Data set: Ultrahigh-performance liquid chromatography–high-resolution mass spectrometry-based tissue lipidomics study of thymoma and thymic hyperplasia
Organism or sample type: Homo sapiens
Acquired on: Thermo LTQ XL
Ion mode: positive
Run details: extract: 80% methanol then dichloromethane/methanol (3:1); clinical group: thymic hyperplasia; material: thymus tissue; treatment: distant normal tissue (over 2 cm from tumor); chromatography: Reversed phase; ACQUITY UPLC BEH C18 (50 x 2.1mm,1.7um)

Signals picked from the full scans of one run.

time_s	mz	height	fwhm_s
972	121.122	9.6e5	7
973	103.111	2.0e5	12
974	896.773	4.0e6	13
974	870.758	3.1e6	10
974	901.725	1.6e5	14
974	917.699	1.3e5	13
974	891.683	7.8e4	12
975	924.800	3.0e5	14
975	875.710	1.3e5	13
975	946.785	1.2e5	7
975	892.796	6.6e4	18
976	920.771	3.5e5	7
977	121.122	9.7e5	4
977	102.127	7.2e5	4
977	103.111	2.0e5	4
977	118.086	1.7e5	23
979	102.127	8.0e5	6
979	780.707	6.3e4	14
979	103.111	1.9e5	5
981	118.086	1.8e5	5
981	858.755	6.7e4	8
982	948.802	1.9e5	8
982	806.723	6.6e4	18
982	884.769	5.2e4	8
983	922.788	1.2e6	7
983	102.534	6.4e4	7
984	121.122	9.4e5	5
986	794.725	7.1e5	8
986	867.685	7.4e4	8
987	851.710	1.4e5	7
987	768.707	6.5e4	15
987	825.694	5.5e4	7
988	820.742	3.1e6	9
989	846.758	6.9e6	9
990	920.717	7.9e4	14
990	873.731	5.9e4	8
991	872.774	2.3e7	8
991	898.788	1.3e7	9
991	901.802	6.1e5	11
991	926.815	4.3e5	15
991	877.726	3.5e5	14
991	893.699	2.4e5	14
991	903.740	2.0e5	14
991	100.090	2.0e5	9
992	121.122	1.1e6	7
993	103.111	2.3e5	28
993	919.714	1.2e5	14
995	121.122	1.1e6	5
996	102.127	7.9e5	14
996	118.086	1.8e5	30
996	782.723	6.1e4	14
998	860.772	2.9e5	7
998	950.817	2.9e5	8
999	924.803	1.6e6	12
999	886.786	1.9e5	7
999	102.757	8.4e4	11
1000	834.756	2.0e5	9
1000	808.739	1.8e5	12
1003	100.091	3.4e5	3
1005	822.757	2.7e6	9
1005	121.122	1.2e6	4
1005	100.202	5.4e5	5
1005	874.750	1.4e5	10
1005	853.726	9.1e4	17
1006	100.091	9.1e5	4
1006	875.820	1.2e5	10
1006	283.742	5.6e4	17
1007	874.789	3.5e7	8
1007	900.804	1.5e7	9
1007	848.774	9.9e6	10
1007	121.122	1.3e6	4
1007	879.741	3.6e5	15
1007	895.714	2.5e5	14
1007	100.314	2.1e5	10
1007	906.758	8.6e4	16
1007	198.128	5.6e4	5
1008	102.091	1.4e5	111
1008	921.729	1.1e5	16
1009	100.091	8.5e5	4
1009	874.818	1.9e5	6
1009	796.739	1.2e5	13
1009	874.700	7.0e4	7
1009	100.202	5.7e5	6
1009	905.755	1.5e5	16
1010	922.732	6.6e4	15
1011	121.122	1.2e6	4
1012	926.817	9.6e5	13
1013	121.122	1.1e6	4
1014	952.832	1.4e5	9
1015	121.122	1.3e6	6
1015	862.788	2.9e5	8
1016	888.801	2.3e5	8
1016	836.771	2.2e5	10
1016	810.755	1.0e5	13
1017	102.127	8.2e5	16
1021	877.765	6.6e4	6
1021	902.849	6.1e4	13
1022	876.805	1.9e7	8
1022	928.833	6.2e5	9
1022	100.315	5.6e5	5
